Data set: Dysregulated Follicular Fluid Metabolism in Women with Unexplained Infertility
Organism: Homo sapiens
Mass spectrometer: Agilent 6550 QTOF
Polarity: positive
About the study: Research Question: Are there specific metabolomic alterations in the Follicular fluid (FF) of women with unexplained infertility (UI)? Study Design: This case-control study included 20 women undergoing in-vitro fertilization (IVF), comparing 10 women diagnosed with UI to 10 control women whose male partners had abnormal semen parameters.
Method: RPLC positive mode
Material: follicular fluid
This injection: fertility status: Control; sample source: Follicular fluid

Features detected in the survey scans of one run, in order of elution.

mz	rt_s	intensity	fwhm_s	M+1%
384.7674	998	3.1e3	36	-
167.0680	998	3.0e3	53	-
583.3693	998	2.9e3	18	-
441.7830	998	2.9e3	21	-
284.2901	998	2.9e3	62	-
327.2955	998	2.8e3	197	-
448.2990	998	2.7e3	234	-
209.1500	998	2.5e3	193	-
237.1446	998	2.1e3	115	-
406.2378	998	2.1e3	135	-
834.4877	998	2.0e3	36	-
366.3679	998	2.0e3	33	-
336.3206	998	2.0e3	74	-
255.1175	998	2.0e3	52	-
848.4605	998	1.9e3	31	-
115.0521	998	1.9e3	57	-
195.0985	998	1.9e3	54	-
179.1040	998	1.8e3	61	-
233.1124	998	1.7e3	57	-
309.2376	998	1.7e3	16	-
426.3135	998	1.6e3	24	-
856.4807	998	1.5e3	27	-
311.1807	1002	8.9e3	44	-
584.2542	1002	8.5e3	27	-
627.5260	1002	5.9e3	18	48
534.3636	1002	4.9e3	18	-
706.5287	1002	4.4e3	27	40
909.5320	1002	4.1e3	20	-
362.2278	1002	3.2e3	43	-
149.0201	1002	3.2e3	162	-
408.3625	1002	3.1e3	248	-
321.3107	1002	2.8e3	40	-
235.1654	1002	2.8e3	36	-
237.1082	1002	2.6e3	49	-
193.1195	1002	2.5e3	66	-
223.1298	1002	2.4e3	40	-
296.1819	1002	2.3e3	42	-
312.3215	1002	1.7e3	23	-
884.5077	1002	1.6e3	27	-
392.2225	1002	1.5e3	36	-
876.4831	1002	1.5e3	51	-
205.1190	1002	1.4e3	44	-
413.2646	1002	1.4e3	19	-
756.5444	1005	1.5e4	27	45
757.6119	1005	1.4e4	21	-
732.5442	1005	1.1e4	21	42
730.5291	1005	7.2e3	21	42
419.2289	1005	6.3e3	15	-
781.6060	1005	3.1e3	51	-
364.3374	1005	2.8e3	55	-
727.5597	1005	2.7e3	247	-
885.5326	1005	2.2e3	14	-
839.6804	1005	1.6e3	78	-
564.3691	1005	1.3e3	28	-
675.5348	1009	1.6e4	22	45
689.5500	1009	1.1e4	25	41
725.5469	1009	7.1e3	260	48
717.5802	1009	5.9e3	21	-
943.4910	1009	3.5e3	14	-
938.5242	1009	3.5e3	18	-
398.7575	1009	2.6e3	30	-
978.4693	1009	2.5e3	14	-
673.5188	1009	2.3e3	14	-
924.5090	1009	1.7e3	15	-
992.4795	1013	1.6e4	22	50
990.4636	1013	1.6e4	18	49
184.0705	1013	1.4e4	27	-
988.4577	1013	1.1e4	18	52
127.0166	1013	8.9e3	14	-
911.4585	1013	7.9e3	18	44
506.3519	1013	7.9e3	16	-
909.4560	1013	6.8e3	18	-
828.4289	1013	6.2e3	18	-
883.4246	1013	5.0e3	18	-
830.4285	1013	4.3e3	16	-
885.4287	1013	4.0e3	14	-
112.9980	1013	3.5e3	54	-
502.3213	1013	3.4e3	22	-
952.4479	1013	3.1e3	14	-
536.3485	1013	2.8e3	27	-
907.4323	1013	2.8e3	14	-
592.4583	1013	2.6e3	59	-
608.2600	1013	2.5e3	215	-
976.4626	1013	2.3e3	14	-
385.2708	1013	1.9e3	30	-
599.3828	1013	1.5e3	44	-
613.2508	1016	1.5e4	16	44
508.3689	1016	1.3e4	26	31
542.3153	1016	1.3e4	22	31
548.3611	1016	1.2e4	20	31
726.2309	1016	8.8e3	22	-
550.3731	1016	8.5e3	22	-
734.2567	1016	6.5e3	16	-
534.2884	1016	6.3e3	16	-
611.2348	1016	6.3e3	22	-
562.2524	1016	5.3e3	16	-
666.2547	1016	4.9e3	22	-
572.3623	1016	4.1e3	20	-
566.3149	1016	4.1e3	26	-
538.3796	1016	4.1e3	20	-
598.2844	1016	3.8e3	16	-
281.6589	1016	3.5e3	16	-
268.1486	1016	3.5e3	46	-
580.2845	1016	3.4e3	17	-
552.3943	1016	3.4e3	16	-
206.9838	1016	3.1e3	102	-
189.9684	1016	3.0e3	113	-
508.3338	1016	2.9e3	28	-
459.2418	1016	2.8e3	22	-
504.3387	1016	2.7e3	180	-
628.2133	1016	2.3e3	17	-
604.3001	1016	2.2e3	16	-
562.3189	1016	2.2e3	16	-
594.2539	1016	1.5e3	17	-
343.2906	1016	1.5e3	17	-
239.1023	1020	1.7e4	21	-
728.2384	1020	1.3e4	22	-
267.6435	1020	8.2e3	22	-
570.2555	1020	7.7e3	22	29
609.2212	1020	6.9e3	17	-
576.2725	1020	6.8e3	22	-
148.9425	1020	6.4e3	109	-
688.2152	1020	6.0e3	17	-
621.1973	1020	5.4e3	17	-
296.6636	1020	3.2e3	17	-
540.3417	1020	3.0e3	17	-
279.6436	1020	2.8e3	17	-
150.9399	1020	2.2e3	96	-
634.2273	1020	2.2e3	17	-
131.9274	1020	2.1e3	100	-
208.9814	1020	1.4e3	60	-
217.1664	1020	1.4e3	28	-
144.0993	1024	5.3e3	39	-
114.9823	1024	3.3e3	129	-
184.0250	1024	3.1e3	46	-
243.1794	1024	2.7e3	35	-
188.0665	1024	1.8e3	28	-
146.9920	1024	1.6e3	48	-
241.0999	1024	1.6e3	18	-
102.0903	1024	1.5e3	39	-
333.0988	1024	1.3e3	28	-
149.9403	1024	1.1e3	94	-
190.8449	1024	1.1e3	24	-
129.0969	1024	1.1e3	24	-
194.1147	1030	5.2e3	36	-
164.9271	1030	3.0e3	26	-
141.9564	1030	2.8e3	98	-
125.9840	1030	2.6e3	85	-
140.0677	1030	1.4e3	41	-
201.0985	1030	1.1e3	53	-
366.7153	1030	1.1e3	24	-
175.1149	1030	9.8e2	44	-
136.9288	1030	9.0e2	30	-
200.0899	1030	7.7e2	19	-
152.0538	1034	6.9e3	39	-
113.1055	1034	5.3e3	51	-
108.0555	1034	2.8e3	83	-
202.0401	1034	2.0e3	87	-
135.0481	1034	1.5e3	28	-
132.0993	1034	1.1e3	27	-
127.0716	1034	9.9e2	63	-
302.9065	1034	8.4e2	27	-
120.0798	1034	8.2e2	72	-
145.1311	1034	8.0e2	58	-
197.0733	1034	7.5e2	31	-
178.1188	1034	7.3e2	18	-
310.9381	1034	6.9e2	27	-
160.9699	1034	5.7e2	48	-
133.9680	1039	1.3e3	84	-
154.9867	1039	1.1e3	79	-
147.1116	1039	8.1e2	166	-
175.0152	1044	5.3e3	38	-
172.0029	1044	2.0e3	35	-
139.0342	1044	2.0e3	43	-
175.0875	1044	1.5e3	39	-
250.9787	1044	1.4e3	36	-
161.0695	1044	1.4e3	48	-
182.0583	1044	1.1e3	39	-
203.0463	1044	9.5e2	55	-
145.0327	1044	9.1e2	40	-
145.9638	1044	8.9e2	86	-
102.0116	1044	8.9e2	29	-
222.1105	1044	8.8e2	19	-
182.9827	1044	7.4e2	24	-
268.9438	1044	7.2e2	22	-
171.0580	1044	6.3e2	113	-
246.0735	1044	6.0e2	158	-
235.0009	1044	5.6e2	22	-
258.0156	1044	5.0e2	44	-
326.9122	1044	4.9e2	46	-
187.1415	1044	4.8e2	54	-
162.0481	1048	9.5e3	34	-
160.0523	1048	7.3e3	36	-
197.0281	1048	4.9e3	39	-
209.0734	1048	4.5e3	34	14
161.0368	1048	4.4e3	36	-
214.9681	1048	3.1e3	34	-
195.0327	1048	3.0e3	36	23
147.0209	1048	2.9e3	34	-
117.0471	1048	2.9e3	36	-
193.0786	1048	2.8e3	36	-
211.0179	1048	2.8e3	34	-
189.0301	1048	2.7e3	43	-
137.0352	1048	2.7e3	39	-
221.0733	1048	2.4e3	30	-
221.1096	1048	2.3e3	34	-
200.9978	1048	1.9e3	46	-
219.0944	1048	1.9e3	34	-
133.0413	1048	1.9e3	30	-
144.9939	1048	1.6e3	92	-
229.0079	1048	1.3e3	39	-
207.0579	1048	1.3e3	27	-
219.1119	1048	1.1e3	40	-
238.9906	1048	1.0e3	29	-
278.9641	1048	1.0e3	40	-
198.0235	1048	8.4e2	22	-
170.0895	1048	8.4e2	55	-
328.9543	1048	8.4e2	62	-
214.0128	1048	8.0e2	56	-
193.0449	1048	8.0e2	51	-
204.0594	1048	7.7e2	31	-
360.9323	1048	7.5e2	24	-
270.9137	1048	7.2e2	97	-
378.8845	1048	7.1e2	31	-
175.1423	1048	6.0e2	66	-
150.0531	1048	5.9e2	24	-
121.0054	1048	5.5e2	24	-
192.0580	1048	5.0e2	24	-
302.9561	1048	5.0e2	30	-
248.9365	1048	4.7e2	27	-
101.0586	1048	4.4e2	19	-
163.0328	1052	1.3e4	29	8
255.0437	1052	6.2e3	41	-
258.0390	1052	3.3e3	46	-
240.0244	1052	2.9e3	39	-
239.0281	1052	2.7e3	51	-
191.0824	1052	2.5e3	36	-
172.9868	1052	2.3e3	104	-
237.0331	1052	2.3e3	44	-
101.0172	1052	2.3e3	34	-
198.0026	1052	2.2e3	46	-
161.0515	1052	2.2e3	42	-
238.0295	1052	2.1e3	31	-
241.0443	1052	1.9e3	31	-
178.0245	1052	1.8e3	197	-
273.0097	1052	1.7e3	49	-
287.0493	1052	1.6e3	43	-
215.0137	1052	9.9e2	29	-
128.9605	1052	8.9e2	60	-
138.9882	1052	8.6e2	33	-
271.0551	1052	8.6e2	40	-
178.9925	1052	8.3e2	88	-
158.0735	1052	8.0e2	103	-
277.9714	1052	7.4e2	20	-
180.9488	1052	7.3e2	30	-
194.0793	1052	7.2e2	33	-
357.0553	1052	7.1e2	20	-
248.9812	1052	6.9e2	43	-
256.9682	1052	6.4e2	114	-
280.9075	1052	6.3e2	57	-
269.0597	1052	6.3e2	37	-
231.0269	1052	6.0e2	46	-
220.0889	1052	5.3e2	17	-
115.9781	1052	5.3e2	15	-
418.9008	1052	5.2e2	17	-
253.0634	1052	5.1e2	16	-
190.1224	1052	4.9e2	41	-
100.9551	1052	3.7e2	29	-
100.0807	1055	6.0e3	20	-
199.9974	1055	5.4e3	90	-
213.0143	1055	2.8e3	39	-
217.0120	1055	2.6e3	111	-
259.0512	1055	2.2e3	46	21
207.0772	1055	2.1e3	36	-
159.9692	1055	2.0e3	107	-
329.0248	1055	1.6e3	33	-
129.1000	1055	1.4e3	24	-
204.0044	1055	1.4e3	91	-
192.0259	1055	1.2e3	34	-
227.0127	1055	9.4e2	39	-
300.9605	1055	9.2e2	119	-
111.9822	1055	9.0e2	100	-
159.0593	1055	8.7e2	50	-
199.0830	1055	8.2e2	28	-
178.9951	1055	7.4e2	24	-
335.0340	1055	7.1e2	76	-
181.9840	1055	6.6e2	57	-
370.8754	1055	6.5e2	29	-
285.0536	1055	6.5e2	35	-
189.0661	1055	6.0e2	45	-
224.9969	1055	5.8e2	27	-
128.9485	1055	5.6e2	30	-
242.9196	1055	5.6e2	89	-
274.0078	1055	5.5e2	24	-
297.9960	1055	5.4e2	51	-
105.0303	1055	5.0e2	37	-
268.9186	1055	4.7e2	20	-
358.9337	1055	4.3e2	24	-
377.8931	1055	4.0e2	40	-
216.0596	1055	4.0e2	26	-
131.1156	1059	1.1e4	120	9
276.9749	1059	3.0e3	139	-
187.0019	1059	1.8e3	102	-
316.0097	1059	1.5e3	49	-
256.0437	1059	1.2e3	39	-
179.9880	1059	9.3e2	41	-
258.9653	1059	8.7e2	37	-
183.0031	1059	8.1e2	29	-
227.0730	1059	6.9e2	39	-
133.0989	1059	6.4e2	151	-
185.9941	1059	5.3e2	55	-
146.9768	1059	5.3e2	29	-
206.0207	1059	5.0e2	31	-
239.0476	1061	2.4e3	62	-
274.9789	1061	1.9e3	51	-
156.9755	1061	1.3e3	87	-
216.9662	1061	1.2e3	39	-
277.9737	1061	9.0e2	56	-
131.9794	1061	8.3e2	30	-
231.0496	1061	7.9e2	46	-
102.9462	1061	7.7e2	54	-
103.9537	1061	7.6e2	65	-
434.8518	1061	6.9e2	70	-
215.9653	1061	5.2e2	37	-
313.2686	1061	4.7e2	62	-
126.0605	1061	4.6e2	22	-
145.9981	1061	4.3e2	30	-
420.8569	1061	4.0e2	27	-
376.8940	1064	1.7e3	81	-
146.0249	1064	1.1e3	119	-
165.0513	1064	1.0e3	54	-
275.0052	1064	7.7e2	93	-
180.9706	1064	6.9e2	33	-
170.9916	1064	6.6e2	84	-
334.0190	1064	5.7e2	41	-
297.0880	1064	4.0e2	19	-
144.0627	1068	1.4e3	106	-
169.9875	1068	1.4e3	117	-
333.0210	1068	1.3e3	51	-
258.9256	1068	8.1e2	118	-
320.8952	1068	7.3e2	88	-
345.0197	1068	6.1e2	73	-
392.9480	1068	5.4e2	72	-
205.0804	1068	4.6e2	61	-
334.9069	1068	3.4e2	26	-
108.0657	1071	3.7e3	31	-
232.0366	1071	7.9e2	68	-
207.9850	1071	5.5e2	52	-
138.0234	1071	4.7e2	46	-
238.0959	1071	4.3e2	19	-
317.0083	1073	1.7e3	87	-
215.0869	1073	8.5e2	32	-
144.9796	1073	7.6e2	53	-
131.9810	1073	7.4e2	37	-
130.0612	1073	7.4e2	56	-
123.1147	1073	6.8e2	61	-
171.9796	1073	6.0e2	85	-
236.0687	1073	3.3e2	44	-
172.0026	1074	2.1e3	67	-
157.9698	1074	8.8e2	43	-
134.0768	1074	7.7e2	18	-
240.1045	1074	6.1e2	15	-
239.9709	1074	6.1e2	185	-
129.0646	1074	4.3e2	39	-
267.0732	1074	4.1e2	32	-
146.9474	1074	3.6e2	20	-
243.0803	1074	3.6e2	27	-
316.9666	1078	1.1e3	65	-
129.9695	1078	8.7e2	93	-
116.0093	1078	7.3e2	142	-
241.9532	1078	6.2e2	29	-
331.0218	1078	4.3e2	59	-
103.0531	1078	4.2e2	25	-
116.9707	1078	4.1e2	31	-
140.0669	1080	1.2e3	52	-
164.9230	1080	7.5e2	48	-
140.9867	1080	6.4e2	43	-
663.4451	1080	5.3e2	164	-
179.1397	1080	4.4e2	110	-
128.9492	1080	4.3e2	40	-
190.0679	1083	1.7e3	207	-
145.0723	1083	7.4e2	75	-
339.3401	1083	6.7e2	25	-
179.1025	1083	6.6e2	91	-
351.2018	1083	5.5e2	88	-
174.9516	1083	4.6e2	57	-
160.9736	1083	3.7e2	26	-
170.0199	1083	3.7e2	47	-
146.0589	1086	1.6e3	160	-
100.0372	1086	9.9e2	164	-
102.0532	1086	6.7e2	224	-
278.9694	1086	6.0e2	20	-
195.0034	1086	5.8e2	48	-
160.0016	1086	4.8e2	21	-
178.1041	1086	4.5e2	36	-
169.0138	1086	3.8e2	20	-
253.0080	1088	8.2e2	35	-
165.1241	1088	5.6e2	41	-
282.2751	1088	4.8e2	119	-
122.0944	1088	4.4e2	37	-
